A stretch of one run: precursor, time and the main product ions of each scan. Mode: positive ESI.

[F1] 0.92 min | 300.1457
peak_mz	119.019	123.081	144.927	183.101	199.255	212.176	214.969	265.154	268.303	283.246
norm. int.	8	3	6	3	5	7	5	13	27	100

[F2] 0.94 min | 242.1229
peak_mz	72.031	97.019	142.138	165.127	183.229	201.226	207.205	225.102
norm. int.	10	6	38	8	13	49	72	100

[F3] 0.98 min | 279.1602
peak_mz	107.129	108.027	149.066	191.202	205.060	219.196	221.038	233.126	251.817	261.329
norm. int.	5	4	54	13	100	11	14	11	9	57

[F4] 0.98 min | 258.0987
peak_mz	194.818	225.151	258.097
norm. int.	2	2	100

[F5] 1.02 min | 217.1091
peak_mz	105.131	143.061	147.158	149.196	155.068	158.128	173.181	189.227	199.065
norm. int.	2	25	3	4	100	22	64	18	89

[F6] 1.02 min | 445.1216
peak_mz	221.192	341.112	356.724	361.079	363.061	387.238	404.447	427.511	429.098	436.968
norm. int.	2	13	9	3	16	2	3	4	100	6

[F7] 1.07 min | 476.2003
peak_mz	278.262	369.045	371.333	391.040	394.227	416.224	434.922	443.300	457.662	459.217
norm. int.	8	26	9	11	13	9	6	7	9	100

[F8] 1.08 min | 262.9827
peak_mz	105.061	128.890	132.177	149.175	150.008	192.836	221.217	235.030	244.212	245.298
norm. int.	100	5	11	13	7	6	11	6	18	35

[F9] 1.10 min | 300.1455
peak_mz	153.171	190.118	207.232	211.179	215.253	226.264	243.205	268.279	281.260	283.296
norm. int.	6	25	23	8	7	19	32	82	5	100

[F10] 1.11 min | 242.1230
peak_mz	79.011	83.085	142.062	188.957	196.184	199.252	225.224
norm. int.	12	5	19	16	4	29	100

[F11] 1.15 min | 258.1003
peak_mz	94.105	112.055	218.814	243.729	258.097
norm. int.	2	2	2	2	100

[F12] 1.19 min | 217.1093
peak_mz	89.115	97.083	117.034	129.137	143.134	155.135	158.043	173.164	173.913	199.212
norm. int.	7	8	14	6	19	100	9	66	6	96

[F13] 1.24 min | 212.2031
peak_mz	136.042	140.181	150.069	152.190	156.174	178.159	179.145	180.164	194.201	194.956
norm. int.	29	42	38	30	16	21	100	19	45	46

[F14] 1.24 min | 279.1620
peak_mz	165.791	196.926	220.972
norm. int.	24	27	100

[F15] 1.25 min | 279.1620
peak_mz	123.084	149.110	177.089	204.935	221.074	234.240	243.269	251.315	261.279	262.143
norm. int.	15	99	20	100	32	20	31	26	72	14

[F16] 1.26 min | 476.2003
peak_mz	179.169	221.133	295.032	367.960	369.211	394.006	395.177	440.216	443.257	459.126
norm. int.	2	16	10	4	23	2	4	2	7	100

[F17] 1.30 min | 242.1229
peak_mz	109.130	142.022	165.211	182.201	201.125
norm. int.	5	20	18	100	9

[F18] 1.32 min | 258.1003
peak_mz	145.019	188.958	192.001	201.211	201.226	242.127	244.785	258.097
norm. int.	2	2	2	2	2	2	2	100

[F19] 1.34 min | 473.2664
peak_mz	248.958	325.685	332.400	341.085	349.179	375.431	388.659	413.131	445.325	455.451
norm. int.	47	67	69	77	58	40	39	63	40	100

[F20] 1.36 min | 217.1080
peak_mz	111.111	127.118	129.161	143.101	147.142	155.152	158.041	173.087	175.994	199.127
norm. int.	11	5	2	10	4	100	18	49	11	95

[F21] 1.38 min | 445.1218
peak_mz	240.222	329.325	341.129	343.269	359.965	362.996	386.832	427.381	429.084	436.886
norm. int.	3	2	14	2	2	16	2	3	100	5

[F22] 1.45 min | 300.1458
peak_mz	118.084	142.834	200.034	214.898	225.068	238.185	244.194	259.047	273.276	283.283
norm. int.	64	15	40	11	37	15	31	46	52	100

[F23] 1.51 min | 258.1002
peak_mz	102.863	192.023	214.809	225.028	258.097
norm. int.	2	3	2	2	100

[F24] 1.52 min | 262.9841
peak_mz	97.094	104.979	133.012	161.148	165.216	179.102	205.161	217.172	227.247	245.311
norm. int.	28	100	24	39	36	25	46	51	34	51

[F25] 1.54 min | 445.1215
peak_mz	223.181	285.349	341.116	362.981	382.312	385.345	387.043	427.152	428.256	429.089
norm. int.	5	4	18	12	5	4	6	12	15	100

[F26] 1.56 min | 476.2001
peak_mz	221.082	281.056	295.135	369.140	371.077	391.306	418.241	443.067	456.785	459.273
norm. int.	4	5	6	25	5	5	7	8	5	100

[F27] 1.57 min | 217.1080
peak_mz	110.972	129.127	131.157	155.099	158.201	173.182	176.092	199.073
norm. int.	8	10	8	34	4	100	12	46

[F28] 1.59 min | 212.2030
peak_mz	86.103	114.068	127.039	140.141	149.115	177.136	178.114	179.231	194.081	195.241
norm. int.	98	13	6	19	10	36	61	100	69	20

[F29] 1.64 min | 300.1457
peak_mz	128.030	184.073	195.230	198.188	241.131	254.728	268.308	282.225
norm. int.	4	23	4	8	17	8	23	100

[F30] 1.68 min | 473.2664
peak_mz	270.066	315.268	336.940	387.901	414.762	415.494	428.083	447.061	455.330	456.461
norm. int.	30	28	45	33	21	36	24	24	96	100

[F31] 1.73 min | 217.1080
peak_mz	59.056	83.034	111.122	155.115	157.174	158.137	161.172	172.076	175.983	199.153
norm. int.	7	2	16	100	3	14	11	9	8	85

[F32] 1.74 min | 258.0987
peak_mz	115.097	117.872	123.904	126.161	127.017	158.153	252.003	258.097
norm. int.	2	2	2	2	2	2	2	100

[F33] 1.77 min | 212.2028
peak_mz	72.097	136.180	138.085	140.076	141.176	142.174	156.142	166.198
norm. int.	100	34	4	8	7	5	5	14

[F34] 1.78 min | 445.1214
peak_mz	243.254	341.081	343.329	359.406	362.950	368.445	385.465	387.019	427.298	429.129
norm. int.	2	21	2	3	16	2	3	4	3	100

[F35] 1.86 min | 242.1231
peak_mz	96.130	142.052	150.045	164.164	182.170	206.220	207.132	224.168	225.212
norm. int.	7	47	9	11	47	27	20	82	100

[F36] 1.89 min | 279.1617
peak_mz	137.182	145.158	149.121	197.119	201.241	205.062	220.072	221.230	243.306	261.314
norm. int.	5	5	17	6	6	100	5	8	12	34

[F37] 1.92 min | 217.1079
peak_mz	129.054	143.082	155.175	156.957	158.072	173.147	199.180
norm. int.	7	3	100	4	14	54	58

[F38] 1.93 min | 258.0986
peak_mz	97.017	106.905	112.959	156.093	162.073	258.097
norm. int.	2	2	2	2	2	100

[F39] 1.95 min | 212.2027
peak_mz	118.023	127.034	140.113	150.117	152.126	176.209	179.033	180.209	194.142
norm. int.	19	10	11	16	41	18	83	16	100

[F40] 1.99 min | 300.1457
peak_mz	85.067	122.952	199.256	213.195	242.094	265.137	268.253	269.290	282.234	283.241
norm. int.	21	100	20	27	17	42	34	29	83	94

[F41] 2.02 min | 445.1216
peak_mz	227.116	341.170	363.090	401.344	417.823	426.271	427.524	429.061	429.745	436.874
norm. int.	3	11	16	3	4	3	5	100	3	8

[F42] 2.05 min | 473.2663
peak_mz	197.030	287.196	303.258	340.182	367.256	391.101	405.116	429.057	437.681	456.177
norm. int.	41	51	54	73	50	47	51	51	100	45

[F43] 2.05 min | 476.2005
peak_mz	221.137	249.221	274.283	295.164	369.109	391.262	415.988	457.555	458.529	459.281
norm. int.	20	4	6	12	40	11	5	6	12	100

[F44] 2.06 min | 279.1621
peak_mz	104.997	123.129	125.108	149.124	167.134	169.157	175.164	203.876	204.985	261.225
norm. int.	4	6	7	28	11	7	3	12	100	35

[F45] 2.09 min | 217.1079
peak_mz	102.128	111.093	128.922	155.141	158.042	173.143	176.221	199.003
norm. int.	6	16	7	88	56	75	15	100

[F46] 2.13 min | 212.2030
peak_mz	74.037	100.051	110.116	121.979	136.075	152.139	177.214	179.191	194.234
norm. int.	5	25	19	35	14	37	16	100	45

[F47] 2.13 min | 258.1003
peak_mz	91.930	240.174	258.097
norm. int.	2	2	100

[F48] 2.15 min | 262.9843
peak_mz	105.068	146.102	165.122	171.201	192.124	203.072	221.834
norm. int.	100	22	30	28	91	39	14

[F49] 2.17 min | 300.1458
peak_mz	141.060	199.091	218.746	237.248	239.114	240.132	241.102	268.337	282.318	283.154
norm. int.	17	11	11	27	13	36	23	100	80	82

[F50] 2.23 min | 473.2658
peak_mz	357.092	397.654	421.660	429.381	436.889	445.546	450.671	455.344	456.385	458.870
norm. int.	48	70	39	49	67	61	38	92	100	29

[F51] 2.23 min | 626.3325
peak_mz	184.069	221.037	349.764	434.722	553.245	591.079	608.154	610.972	613.913	614.817
norm. int.	100	14	11	8	9	7	17	15	7	24

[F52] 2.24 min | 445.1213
peak_mz	296.186	340.905	387.180	400.254	409.268	426.340	427.448	428.347	429.129	436.763
norm. int.	7	11	9	6	6	5	16	52	100	44

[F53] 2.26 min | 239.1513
peak_mz	99.989	133.086	140.087	151.096	170.036	177.113	196.949	230.149	237.030	239.149
norm. int.	5	100	4	8	4	11	4	5	4	26

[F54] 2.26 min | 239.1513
peak_mz	89.050	107.084	133.034	151.090	177.133	181.093	193.126	195.239	221.166
norm. int.	31	2	100	13	32	1	1	9	11

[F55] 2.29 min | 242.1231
peak_mz	102.139	109.078	116.076	142.128	157.161	182.210	205.195	207.107	224.171	225.144
norm. int.	5	9	5	13	15	7	16	22	89	100

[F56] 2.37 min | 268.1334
peak_mz	136.062	148.864	165.979	172.097	172.110	200.186	202.120	208.171	210.080	259.911
norm. int.	100	2	2	2	2	2	2	2	7	2

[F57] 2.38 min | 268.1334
peak_mz	59.060	136.038	169.193	198.140	208.178	210.129	226.085	249.181	250.261	251.110
norm. int.	100	64	4	3	5	25	4	4	26	7

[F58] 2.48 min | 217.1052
peak_mz	111.106	125.135	127.131	129.020	155.175	156.120	158.185	173.051	176.002	199.087
norm. int.	9	11	4	3	56	17	5	100	8	40

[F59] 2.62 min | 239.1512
peak_mz	89.035	123.099	131.825	133.034	146.160	151.137	177.134	195.169	221.150	222.232
norm. int.	31	2	1	100	2	12	24	9	10	2

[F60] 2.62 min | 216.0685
peak_mz	128.014	157.027	216.067
norm. int.	3	1	100

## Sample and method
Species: Homo sapiens
Mass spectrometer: LTQ Orbitrap Velos
Treatment: viral protein orf9b plasmid
Material: cells
Strain: HEK293T
Time: 48 h
Project: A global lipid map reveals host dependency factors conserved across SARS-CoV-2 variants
